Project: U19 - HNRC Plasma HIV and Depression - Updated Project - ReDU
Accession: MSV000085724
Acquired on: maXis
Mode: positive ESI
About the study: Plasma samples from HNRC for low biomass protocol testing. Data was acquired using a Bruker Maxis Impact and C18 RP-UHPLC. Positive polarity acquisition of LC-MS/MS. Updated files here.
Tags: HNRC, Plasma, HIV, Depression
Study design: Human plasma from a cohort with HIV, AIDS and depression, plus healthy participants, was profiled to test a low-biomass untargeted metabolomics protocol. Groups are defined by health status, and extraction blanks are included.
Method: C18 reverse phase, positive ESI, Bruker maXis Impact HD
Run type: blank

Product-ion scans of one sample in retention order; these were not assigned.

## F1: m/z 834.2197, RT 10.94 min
[223.0628, 30]
[224.0669, 10]
[225.0443, 11]
[281.0521, 12]
[285.0117, 13]
[297.0821, 7]
[298.0847, 8]
[299.0632, 49]
[300.0619, 9]
[301.0617, 6]
[341.0175, 9]
[355.0702, 100]
[356.0729, 27]
[357.0693, 16]
[359.0292, 22]
[360.0327, 6]
[361.0297, 6]
[371.1027, 36]
[372.1037, 11]
[373.0871, 8]
[429.0909, 17]
[430.0849, 5]
[445.1211, 7]
[446.1208, 5]

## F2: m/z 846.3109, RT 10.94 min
[73.0467, 6]
[161.1368, 8]
[167.0560, 9]
[223.0647, 28]
[225.0440, 14]
[239.0942, 6]
[281.0526, 10]
[285.0113, 21]
[293.1440, 18]
[297.0827, 12]
[299.0627, 44]
[300.0625, 11]
[341.0195, 9]
[355.0704, 100]
[356.0719, 26]
[357.0700, 9]
[359.0299, 42]
[360.0304, 11]
[369.1426, 10]
[371.1010, 42]
[372.1016, 8]
[373.0839, 10]
[415.0367, 10]
[425.1497, 17]
[426.1516, 7]
[429.0923, 25]
[441.1809, 9]
[445.1205, 11]

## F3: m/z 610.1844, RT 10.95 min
[73.0457, 8]
[123.1166, 5]
[147.0649, 8]
[149.0460, 16]
[167.0556, 15]
[221.0851, 15]
[225.0411, 7]
[239.0961, 42]
[240.0988, 9]
[241.0938, 5]
[267.0007, 8]
[281.0484, 7]
[282.0562, 5]
[285.0092, 42]
[286.0088, 11]
[287.0109, 7]
[299.0627, 40]
[300.0643, 10]
[303.0228, 7]
[345.9764, 5]
[355.0703, 100]
[356.0703, 40]
[357.0682, 16]
[373.0809, 6]
[400.9850, 11]
[415.0362, 11]
[418.9939, 17]
[420.0000, 6]

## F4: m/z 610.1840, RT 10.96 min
[73.0459, 4]
[147.0659, 6]
[149.0449, 20]
[167.0567, 18]
[168.0590, 4]
[221.0856, 18]
[225.0467, 4]
[239.0958, 39]
[240.0968, 10]
[267.0008, 8]
[281.0511, 7]
[285.0095, 39]
[286.0118, 8]
[287.0095, 6]
[299.0622, 34]
[300.0663, 13]
[301.0598, 6]
[344.9760, 5]
[355.0707, 100]
[356.0704, 33]
[357.0679, 20]
[373.0791, 6]
[400.9832, 8]
[415.0363, 10]
[416.0413, 5]
[418.9969, 16]
[419.9989, 7]
[420.9943, 5]

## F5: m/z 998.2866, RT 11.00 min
[167.0575, 9]
[223.0633, 19]
[239.0964, 8]
[281.0533, 10]
[285.0090, 12]
[286.0092, 6]
[297.0835, 12]
[298.0847, 5]
[299.0623, 40]
[300.0621, 7]
[341.0172, 9]
[355.0704, 100]
[356.0717, 37]
[357.0699, 27]
[359.0300, 38]
[360.0302, 15]
[361.0262, 6]
[371.1019, 51]
[372.1015, 17]
[373.0920, 13]
[415.0372, 7]
[429.0887, 42]
[430.0862, 15]
[431.0848, 10]
[445.1223, 19]
[446.1199, 7]
[447.1174, 7]
[503.1050, 10]

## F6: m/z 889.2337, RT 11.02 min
[73.0460, 13]
[91.0574, 11]
[149.0457, 25]
[167.0557, 29]
[221.0852, 24]
[225.0441, 28]
[226.0459, 8]
[239.0958, 75]
[240.0965, 18]
[281.0486, 11]
[285.0124, 24]
[299.0629, 68]
[300.0613, 15]
[301.0617, 9]
[341.0194, 16]
[343.0085, 8]
[344.9820, 7]
[355.0709, 100]
[356.0717, 29]
[357.0675, 17]
[359.0298, 98]
[360.0298, 33]
[361.0270, 21]
[373.0807, 7]
[415.0385, 10]
[429.0884, 57]
[430.0872, 21]
[431.0829, 12]

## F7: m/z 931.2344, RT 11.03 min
[223.0636, 19]
[225.0599, 12]
[285.0112, 14]
[287.0084, 12]
[299.0638, 29]
[300.0633, 20]
[301.0591, 26]
[355.0707, 69]
[356.0722, 70]
[357.0699, 100]
[358.0684, 44]
[359.0314, 25]
[359.0642, 19]
[360.0317, 19]
[361.0269, 36]
[362.0291, 15]
[371.1019, 24]
[372.1016, 27]
[373.1005, 38]
[374.0998, 21]
[375.0929, 13]
[429.0896, 19]
[430.0903, 20]
[431.0878, 30]
[432.0871, 20]
[433.0841, 13]
[929.2264, 31]
[931.2261, 26]

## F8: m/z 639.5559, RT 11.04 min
[137.0089, 34]
[138.0063, 5]
[153.0039, 36]
[154.0044, 7]
[155.0193, 27]
[171.0147, 100]
[172.0143, 11]
[173.0118, 9]
[197.0113, 5]
[213.0067, 5]
[229.0037, 5]
[389.2903, 10]
[391.3045, 5]
[407.3015, 51]
[408.3015, 13]
[409.3016, 5]
[601.4872, 17]
[602.4911, 5]
[639.5571, 31]

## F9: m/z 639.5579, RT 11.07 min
[137.0080, 23]
[153.0034, 38]
[154.0013, 6]
[155.0184, 20]
[157.0177, 4]
[171.0145, 100]
[172.0138, 9]
[173.0121, 11]
[229.0049, 7]
[389.2880, 10]
[391.3112, 6]
[407.3004, 36]
[408.3035, 12]
[409.3005, 5]
[601.4856, 27]
[602.4897, 6]
[637.5348, 6]
[639.5592, 36]

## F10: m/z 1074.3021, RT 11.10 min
[167.0561, 6]
[223.0650, 21]
[224.0658, 5]
[225.0499, 7]
[281.0531, 10]
[285.0111, 8]
[297.0852, 13]
[299.0625, 41]
[300.0626, 9]
[301.0619, 6]
[341.0169, 9]
[355.0699, 100]
[356.0725, 36]
[357.0669, 16]
[358.0643, 6]
[359.0275, 31]
[360.0303, 10]
[361.0320, 5]
[371.1034, 44]
[372.1025, 18]
[373.0876, 16]
[374.0854, 4]
[415.0364, 7]
[429.0901, 40]
[430.0874, 16]
[431.0907, 14]
[445.1213, 22]
[446.1255, 6]

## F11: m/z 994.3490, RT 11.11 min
[149.0439, 7]
[161.1366, 8]
[223.0649, 17]
[225.0444, 10]
[281.0499, 8]
[285.0112, 13]
[293.1428, 11]
[297.0826, 10]
[299.0627, 28]
[300.0642, 7]
[341.0205, 8]
[355.0710, 100]
[356.0700, 22]
[357.0666, 12]
[359.0291, 32]
[360.0291, 10]
[369.1446, 6]
[371.1011, 39]
[372.1042, 14]
[425.1517, 30]
[426.1487, 8]
[429.0881, 41]
[430.0919, 10]
[441.1798, 16]
[442.1795, 6]
[445.1214, 21]
[499.1682, 8]
[500.1654, 7]

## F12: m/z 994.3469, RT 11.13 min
[161.1356, 11]
[167.0570, 7]
[223.0643, 21]
[239.0928, 8]
[281.0529, 8]
[285.0084, 18]
[293.1420, 19]
[297.0848, 10]
[299.0624, 34]
[300.0655, 11]
[355.0712, 100]
[356.0710, 40]
[357.0682, 13]
[359.0281, 41]
[360.0289, 11]
[367.1581, 7]
[369.1425, 12]
[371.1023, 54]
[372.1022, 15]
[373.0993, 10]
[415.0367, 8]
[425.1496, 24]
[426.1497, 11]
[429.0884, 39]
[430.0872, 12]
[441.1794, 13]
[445.1200, 15]
[499.1630, 8]

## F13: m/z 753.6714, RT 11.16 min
[85.0979, 3]
[111.1174, 4]
[123.1175, 6]
[137.1337, 3]
[149.0441, 4]
[167.0559, 3]
[235.1347, 3]
[299.0536, 4]
[359.0333, 4]
[495.2770, 4]
[496.2858, 3]
[544.5189, 3]
[551.3213, 4]
[607.4034, 3]
[663.4633, 3]
[664.4673, 3]
[667.6381, 2]
[681.6392, 3]
[695.6190, 4]
[695.6860, 3]
[696.6403, 2]
[697.6070, 3]
[699.6186, 4]
[751.4819, 4]
[751.6680, 8]
[753.6701, 100]

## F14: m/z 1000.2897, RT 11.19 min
[167.0559, 9]
[223.0640, 22]
[225.0444, 10]
[239.0958, 9]
[281.0528, 11]
[285.0117, 17]
[297.0822, 11]
[299.0627, 37]
[300.0639, 11]
[301.0600, 9]
[355.0706, 100]
[356.0719, 44]
[357.0698, 34]
[358.0677, 7]
[359.0299, 39]
[360.0294, 15]
[361.0269, 16]
[371.1014, 56]
[372.1014, 25]
[373.0928, 14]
[425.1537, 10]
[427.1467, 9]
[429.0890, 33]
[430.0919, 19]
[431.0849, 10]
[442.1805, 8]
[445.1207, 22]
[447.1184, 13]

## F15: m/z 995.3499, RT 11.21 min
[161.1363, 13]
[223.0640, 22]
[225.0440, 9]
[281.0495, 9]
[285.0112, 13]
[293.1417, 24]
[297.0821, 9]
[299.0625, 39]
[341.0159, 8]
[355.0719, 100]
[356.0707, 29]
[357.0677, 21]
[359.0294, 38]
[360.0309, 12]
[361.0263, 10]
[369.1417, 14]
[371.1022, 47]
[372.1015, 15]
[373.0918, 10]
[425.1494, 37]
[426.1515, 16]
[427.1500, 9]
[429.0906, 42]
[430.0908, 14]
[431.0890, 12]
[441.1797, 24]
[445.1203, 18]
[499.1682, 11]

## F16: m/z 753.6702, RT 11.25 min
[135.1188, 4]
[177.1643, 4]
[193.0860, 4]
[495.2666, 6]
[551.3193, 6]
[552.3276, 4]
[607.3959, 6]
[663.4558, 9]
[664.4625, 3]
[695.6287, 3]
[697.6361, 6]
[698.6490, 3]
[699.6505, 4]
[751.5640, 4]
[751.6553, 19]
[753.6727, 100]

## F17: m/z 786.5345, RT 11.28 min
[124.0869, 100]
[125.0890, 8]
[495.2676, 29]
[496.2691, 9]
[551.3288, 36]
[552.3325, 14]
[607.3922, 35]
[608.3932, 15]
[663.4548, 30]
[664.4588, 13]
[665.4628, 4]
[783.7225, 5]

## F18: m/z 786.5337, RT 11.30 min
[124.0869, 100]
[125.0900, 10]
[439.2070, 5]
[495.2665, 26]
[496.2698, 10]
[551.3277, 37]
[552.3346, 13]
[607.3912, 38]
[608.3936, 16]
[663.4510, 30]
[664.4541, 13]

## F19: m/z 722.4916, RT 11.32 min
[439.2036, 16]
[440.2075, 5]
[495.2676, 82]
[496.2703, 27]
[497.2733, 5]
[551.3300, 100]
[552.3323, 37]
[553.3364, 6]
[607.3921, 91]
[608.3947, 37]
[609.3983, 9]
[663.4536, 58]
[664.4567, 25]
[665.4596, 6]
[685.4362, 49]
[686.4372, 11]

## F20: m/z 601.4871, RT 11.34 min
[164.9863, 15]
[179.0018, 37]
[180.0002, 7]
[180.9807, 18]
[194.9963, 42]
[195.9965, 9]
[196.9762, 14]
[197.0119, 68]
[198.0123, 12]
[198.9915, 27]
[210.9909, 25]
[213.0072, 69]
[214.0075, 13]
[214.9866, 46]
[215.9858, 7]
[217.0013, 10]
[229.0028, 89]
[230.0027, 15]
[231.0163, 13]
[232.9975, 22]
[247.0126, 45]
[249.0804, 9]
[267.0910, 27]
[268.0930, 7]
[281.1070, 25]
[283.0869, 10]
[297.0996, 8]
[601.4858, 100]

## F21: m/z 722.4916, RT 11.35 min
[439.2049, 16]
[495.2671, 84]
[496.2701, 29]
[551.3295, 100]
[552.3329, 36]
[553.3361, 9]
[607.3914, 88]
[608.3948, 39]
[609.3989, 8]
[663.4545, 54]
[664.4573, 26]
[665.4595, 6]
[685.4365, 55]
[686.4408, 10]

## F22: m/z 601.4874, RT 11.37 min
[164.9858, 13]
[179.0017, 34]
[180.0017, 7]
[180.9815, 18]
[194.9964, 42]
[195.9961, 6]
[196.9778, 12]
[197.0121, 54]
[198.0126, 9]
[198.9925, 30]
[210.9917, 23]
[213.0068, 62]
[214.0063, 11]
[214.9869, 41]
[215.9862, 5]
[216.9997, 9]
[229.0023, 80]
[230.0028, 13]
[231.0132, 14]
[232.9977, 19]
[247.0133, 38]
[248.0135, 7]
[249.0805, 6]
[267.0909, 28]
[281.1069, 19]
[283.0862, 12]
[435.2780, 9]
[601.4867, 100]

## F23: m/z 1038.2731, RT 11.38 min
[149.0454, 16]
[167.0558, 28]
[221.0861, 14]
[225.0432, 30]
[239.0961, 70]
[240.0969, 13]
[281.0526, 21]
[285.0091, 11]
[295.1029, 11]
[299.0627, 89]
[300.0660, 25]
[301.0596, 7]
[341.0215, 8]
[355.0710, 100]
[356.0721, 45]
[357.0656, 21]
[358.0734, 9]
[359.0299, 52]
[360.0309, 11]
[361.0269, 8]
[373.0800, 8]
[415.0372, 20]
[416.0395, 11]
[417.0337, 8]
[429.0908, 30]
[430.0875, 15]
[431.0864, 10]
[503.1082, 12]

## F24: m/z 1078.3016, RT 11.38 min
[223.0646, 16]
[239.0949, 9]
[281.0522, 10]
[285.0112, 16]
[287.0071, 9]
[299.0641, 40]
[300.0635, 19]
[301.0611, 20]
[355.0706, 100]
[356.0710, 63]
[357.0685, 69]
[358.0688, 24]
[359.0299, 36]
[359.0637, 10]
[360.0302, 26]
[361.0270, 23]
[362.0271, 9]
[371.1016, 43]
[372.1018, 30]
[373.0983, 35]
[374.0989, 14]
[429.0893, 31]
[430.0894, 27]
[431.0875, 31]
[432.0869, 14]
[445.1217, 13]
[446.1223, 12]
[447.1171, 16]

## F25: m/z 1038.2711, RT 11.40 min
[149.0434, 10]
[167.0559, 23]
[221.0855, 17]
[222.0890, 7]
[225.0438, 27]
[239.0958, 59]
[240.0973, 13]
[281.0522, 15]
[282.0547, 6]
[285.0113, 9]
[295.1028, 7]
[299.0616, 66]
[300.0613, 16]
[301.0647, 10]
[341.0175, 9]
[344.9778, 7]
[355.0703, 100]
[356.0711, 39]
[357.0682, 16]
[358.0693, 7]
[359.0290, 47]
[360.0293, 15]
[361.0294, 9]
[415.0373, 22]
[416.0367, 9]
[429.0896, 27]
[430.0891, 9]
[503.1068, 8]

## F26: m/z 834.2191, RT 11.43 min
[173.0783, 4]
[223.0640, 38]
[224.0638, 6]
[225.0429, 9]
[267.0026, 4]
[281.0515, 11]
[285.0104, 18]
[297.0856, 10]
[299.0631, 45]
[300.0649, 14]
[301.0643, 5]
[341.0178, 7]
[355.0710, 100]
[356.0702, 31]
[357.0684, 19]
[358.0661, 4]
[359.0295, 23]
[360.0309, 8]
[361.0284, 4]
[371.1022, 34]
[372.1011, 11]
[373.1020, 7]
[429.0897, 20]
[430.0905, 6]
[431.0835, 4]
[445.1152, 8]
[446.1183, 5]

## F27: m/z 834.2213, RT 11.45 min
[73.0471, 4]
[167.0551, 6]
[173.0781, 9]
[223.0647, 39]
[224.0660, 11]
[225.0455, 13]
[281.0532, 11]
[285.0108, 16]
[286.0125, 4]
[297.0839, 11]
[299.0630, 55]
[300.0631, 13]
[301.0617, 6]
[341.0247, 7]
[355.0713, 100]
[356.0729, 41]
[357.0692, 11]
[358.0679, 6]
[359.0304, 29]
[360.0297, 6]
[361.0300, 5]
[371.1015, 45]
[372.1020, 18]
[373.0933, 12]
[429.0903, 17]
[430.0888, 9]
[431.0894, 5]
[445.1218, 7]

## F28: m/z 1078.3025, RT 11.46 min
[167.0547, 11]
[223.0648, 16]
[225.0485, 9]
[239.0957, 10]
[285.0099, 11]
[299.0625, 44]
[300.0630, 19]
[301.0619, 19]
[341.0184, 10]
[355.0714, 100]
[356.0711, 66]
[357.0692, 78]
[358.0686, 25]
[359.0304, 39]
[359.0655, 10]
[360.0292, 25]
[361.0283, 32]
[371.1029, 43]
[372.1036, 38]
[373.0986, 36]
[374.0974, 15]
[429.0893, 34]
[430.0889, 27]
[431.0867, 27]
[432.0859, 15]
[445.1221, 13]
[446.1208, 13]
[447.1150, 15]

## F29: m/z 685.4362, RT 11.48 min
[167.0573, 1]
[225.0440, 1]
[239.0972, 1]
[285.0110, 1]
[299.0637, 1]
[341.0157, 1]
[355.0705, 1]
[359.0299, 2]
[360.0307, 1]
[429.0892, 1]
[430.0919, 1]
[496.2713, 1]
[552.3337, 1]
[553.3315, 1]
[609.3960, 1]
[683.6328, 3]
[685.4361, 100]

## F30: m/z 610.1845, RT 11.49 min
[73.0476, 13]
[111.1170, 5]
[147.0645, 7]
[149.0459, 7]
[167.0559, 13]
[221.0851, 17]
[223.0610, 7]
[225.0459, 5]
[239.0956, 29]
[240.0941, 11]
[241.0927, 5]
[267.0018, 16]
[268.9824, 5]
[281.0504, 11]
[285.0106, 36]
[286.0149, 7]
[299.0644, 27]
[300.0645, 13]
[303.0245, 5]
[355.0714, 100]
[356.0699, 37]
[357.0693, 24]
[400.9817, 5]
[415.0398, 6]
[416.0396, 6]
[418.9922, 14]
[495.2621, 8]
[593.3398, 5]

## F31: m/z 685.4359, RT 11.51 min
[225.0436, 1]
[239.0967, 1]
[285.0113, 1]
[341.0175, 1]
[355.0726, 1]
[359.0302, 2]
[360.0300, 1]
[429.0880, 2]
[496.2736, 1]
[497.2739, 1]
[553.3333, 1]
[609.3962, 1]
[683.6304, 3]
[685.4357, 100]

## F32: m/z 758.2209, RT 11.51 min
[149.0447, 25]
[167.0558, 31]
[221.0847, 12]
[225.0444, 28]
[239.0960, 38]
[281.0504, 25]
[285.0080, 9]
[299.0621, 100]
[300.0651, 28]
[301.0613, 14]
[341.0178, 16]
[344.9795, 9]
[355.0724, 35]
[357.0700, 9]
[359.0281, 53]
[360.0306, 17]
[361.0276, 9]
[415.0375, 31]
[416.0389, 10]
[417.0382, 8]
[429.0919, 25]
[430.0898, 11]
[431.0866, 7]
[503.1076, 21]
[504.1102, 16]
[754.6763, 21]
[755.6826, 72]
[756.6845, 34]

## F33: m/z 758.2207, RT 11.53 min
[73.0465, 10]
[149.0452, 25]
[167.0564, 37]
[221.0841, 9]
[225.0428, 26]
[239.0951, 52]
[281.0517, 23]
[285.0108, 11]
[299.0631, 100]
[300.0626, 28]
[301.0593, 16]
[341.0177, 13]
[355.0720, 34]
[356.0719, 11]
[359.0302, 48]
[360.0302, 18]
[361.0323, 13]
[415.0376, 28]
[416.0393, 9]
[417.0335, 9]
[429.0890, 26]
[430.0915, 10]
[503.1089, 19]
[504.1105, 12]
[505.1057, 9]
[754.6774, 10]
[755.6840, 38]
[756.6854, 28]

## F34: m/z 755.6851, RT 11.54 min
[149.0447, 28]
[167.0560, 30]
[221.0837, 12]
[225.0440, 22]
[239.0953, 37]
[240.0982, 7]
[281.0512, 30]
[282.0520, 6]
[285.0091, 7]
[299.0624, 100]
[300.0641, 15]
[301.0628, 9]
[341.0218, 11]
[344.9767, 10]
[355.0713, 39]
[356.0709, 10]
[359.0302, 62]
[360.0306, 14]
[361.0305, 7]
[415.0383, 39]
[416.0362, 8]
[417.0370, 6]
[429.0902, 23]
[430.0859, 9]
[503.1091, 23]
[504.1076, 9]
[753.6729, 65]
[755.6848, 51]

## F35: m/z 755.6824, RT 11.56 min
[147.0656, 6]
[149.0456, 21]
[167.0558, 35]
[221.0844, 13]
[225.0427, 26]
[239.0959, 35]
[240.0986, 5]
[281.0512, 23]
[282.0529, 7]
[285.0103, 7]
[295.1026, 5]
[299.0623, 100]
[300.0628, 20]
[301.0602, 6]
[341.0178, 13]
[344.9767, 11]
[355.0709, 33]
[356.0720, 6]
[359.0292, 56]
[360.0295, 10]
[415.0378, 35]
[416.0371, 7]
[429.0891, 27]
[430.0925, 7]
[503.1074, 20]
[504.1076, 6]
[753.6730, 33]
[755.6810, 38]

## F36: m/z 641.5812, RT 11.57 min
[121.0134, 7]
[123.0408, 7]
[137.0091, 21]
[153.0046, 29]
[155.0183, 15]
[171.0154, 42]
[172.0134, 6]
[173.0089, 12]
[179.0019, 6]
[193.0752, 5]
[197.0101, 7]
[213.0042, 5]
[214.9861, 5]
[229.0028, 8]
[232.9985, 7]
[247.0143, 5]
[267.0880, 7]
[281.1027, 6]
[389.2924, 5]
[391.3054, 21]
[407.3017, 18]
[408.3025, 7]
[409.3062, 7]
[601.4862, 31]
[602.4872, 22]
[603.4891, 11]
[639.5590, 37]
[641.5817, 100]

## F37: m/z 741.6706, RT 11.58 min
[80.0491, 8]
[139.1158, 5]
[193.0839, 4]
[254.9990, 4]
[267.0887, 4]
[281.1101, 5]
[299.0639, 5]
[359.0264, 5]
[433.2966, 11]
[434.3041, 8]
[495.2776, 8]
[551.3216, 6]
[607.3962, 5]
[608.3945, 4]
[663.4565, 4]
[681.6548, 5]
[683.6300, 11]
[684.6379, 5]
[685.4349, 4]
[738.5017, 5]
[738.6338, 4]
[738.6673, 4]
[739.6578, 90]
[741.6734, 100]

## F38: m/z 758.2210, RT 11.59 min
[73.0459, 9]
[149.0451, 29]
[167.0561, 41]
[221.0846, 16]
[225.0432, 24]
[239.0955, 36]
[240.0971, 10]
[281.0518, 28]
[285.0094, 8]
[299.0623, 100]
[300.0638, 30]
[301.0608, 18]
[341.0186, 14]
[344.9760, 10]
[355.0713, 38]
[356.0721, 12]
[359.0293, 60]
[360.0302, 18]
[361.0284, 12]
[415.0378, 37]
[416.0378, 16]
[417.0370, 9]
[429.0886, 28]
[430.0885, 10]
[503.1072, 20]
[504.1096, 11]
[755.6830, 18]
[756.6906, 12]

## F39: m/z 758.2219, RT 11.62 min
[147.0663, 8]
[149.0446, 23]
[167.0558, 37]
[221.0854, 14]
[225.0436, 25]
[239.0961, 39]
[240.0954, 7]
[281.0513, 23]
[282.0536, 7]
[285.0110, 8]
[299.0622, 100]
[300.0631, 23]
[301.0607, 13]
[341.0189, 15]
[344.9758, 12]
[355.0702, 29]
[356.0707, 10]
[359.0292, 55]
[360.0301, 16]
[361.0282, 11]
[415.0376, 28]
[416.0373, 12]
[417.0361, 7]
[429.0898, 22]
[430.0893, 8]
[503.1062, 17]
[504.1088, 8]
[755.6873, 14]

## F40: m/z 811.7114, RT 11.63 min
[151.1473, 5]
[194.9962, 6]
[225.0423, 4]
[229.0060, 5]
[231.0188, 4]
[281.1096, 5]
[438.7940, 4]
[535.3929, 4]
[723.6976, 5]
[751.6635, 4]
[753.6665, 9]
[765.7136, 6]
[767.7360, 4]
[809.6060, 10]
[809.7021, 31]
[811.7092, 100]

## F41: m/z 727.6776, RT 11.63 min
[685.4348, 100]
[686.4401, 45]
[687.4432, 8]
[725.6783, 70]
[727.6802, 15]

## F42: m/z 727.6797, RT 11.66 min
[685.4363, 100]
[686.4407, 44]
[687.4435, 10]
[725.6773, 58]
[727.6793, 17]

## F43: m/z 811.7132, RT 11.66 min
[125.1365, 4]
[197.0113, 5]
[229.0068, 10]
[281.1053, 6]
[319.2285, 5]
[725.6849, 6]
[753.6708, 6]
[808.6984, 5]
[809.5305, 10]
[809.5909, 4]
[809.7021, 43]
[811.7126, 100]

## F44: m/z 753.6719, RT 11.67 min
[73.0471, 6]
[147.0658, 9]
[149.0453, 22]
[167.0553, 31]
[221.0854, 7]
[223.0639, 5]
[225.0446, 28]
[239.0962, 40]
[281.0528, 22]
[285.0103, 11]
[295.1024, 6]
[299.0626, 100]
[300.0632, 7]
[341.0194, 13]
[344.9783, 14]
[355.0717, 37]
[359.0289, 63]
[360.0314, 7]
[415.0377, 37]
[429.0887, 30]
[503.1075, 28]
[751.6542, 5]
[753.6707, 40]

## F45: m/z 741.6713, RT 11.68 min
[124.0873, 4]
[165.0934, 4]
[193.1590, 3]
[228.9978, 5]
[281.0497, 4]
[281.1059, 4]
[299.0638, 9]
[300.0663, 3]
[308.2112, 3]
[359.0312, 4]
[433.3023, 12]
[434.2963, 4]
[435.2978, 4]
[495.2710, 5]
[551.3301, 6]
[607.3923, 7]
[608.3928, 4]
[681.5438, 3]
[684.6397, 4]
[685.4289, 5]
[692.9464, 3]
[723.6136, 3]
[725.6783, 4]
[738.5946, 3]
[738.6484, 6]
[739.4945, 3]
[739.6569, 72]
[741.6689, 100]

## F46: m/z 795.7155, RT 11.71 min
[124.0862, 9]
[132.1018, 7]
[172.9578, 5]
[223.0651, 17]
[224.0631, 10]
[283.0359, 8]
[299.0599, 14]
[355.0685, 26]
[356.0736, 11]
[357.0757, 9]
[359.0273, 8]
[371.0996, 10]
[373.1008, 8]
[461.3226, 16]
[462.3329, 6]
[495.2654, 14]
[537.3384, 6]
[538.3302, 6]
[551.3325, 10]
[593.3373, 12]
[594.3504, 6]
[607.3873, 20]
[608.3938, 6]
[663.4518, 9]
[664.4603, 6]
[739.6793, 5]
[793.7030, 28]
[795.7208, 100]

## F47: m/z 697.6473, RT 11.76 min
[193.0845, 1]
[229.0069, 1]
[299.0648, 1]
[355.0668, 1]
[639.5506, 1]
[641.5834, 1]
[694.5677, 1]
[694.6288, 1]
[695.5316, 2]
[695.6278, 9]
[697.6474, 100]

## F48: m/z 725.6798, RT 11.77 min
[439.2012, 4]
[440.2093, 3]
[495.2679, 24]
[496.2712, 9]
[551.3279, 18]
[552.3368, 10]
[553.3378, 3]
[607.3942, 17]
[608.3976, 11]
[663.4572, 11]
[664.4600, 7]
[665.4606, 3]
[685.4352, 68]
[686.4404, 31]
[687.4387, 8]
[723.5976, 5]
[723.6494, 5]
[725.6792, 100]

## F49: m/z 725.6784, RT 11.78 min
[495.2668, 14]
[496.2727, 7]
[551.3307, 16]
[552.3319, 7]
[553.3325, 3]
[607.3940, 11]
[608.3963, 7]
[663.4531, 7]
[664.4588, 8]
[685.4352, 55]
[686.4395, 26]
[687.4488, 6]
[722.6482, 3]
[723.6263, 4]
[725.6773, 100]

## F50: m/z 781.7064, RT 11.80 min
[122.0990, 7]
[123.1052, 4]
[124.0871, 15]
[149.1341, 3]
[223.0632, 4]
[249.1481, 3]
[495.2751, 11]
[551.3320, 10]
[607.3891, 11]
[663.4504, 8]
[725.6974, 3]
[726.6699, 3]
[767.6934, 3]
[778.6021, 3]
[778.6807, 4]
[779.5569, 4]
[779.6365, 6]
[779.6923, 18]
[780.1468, 4]
[781.7049, 100]

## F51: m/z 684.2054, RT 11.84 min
[149.0456, 21]
[167.0552, 16]
[171.0151, 9]
[221.0864, 17]
[223.0629, 18]
[225.0423, 34]
[239.0963, 61]
[240.0955, 15]
[281.0513, 14]
[285.0080, 22]
[286.0135, 9]
[299.0616, 29]
[341.0170, 32]
[342.0192, 12]
[355.0698, 65]
[356.0700, 26]
[357.0648, 11]
[359.0282, 100]
[360.0307, 32]
[361.0264, 15]
[418.9903, 9]
[429.0897, 83]
[430.0909, 31]
[431.0883, 14]
[681.5568, 13]
[681.6061, 19]
[682.5732, 12]
[682.6074, 15]
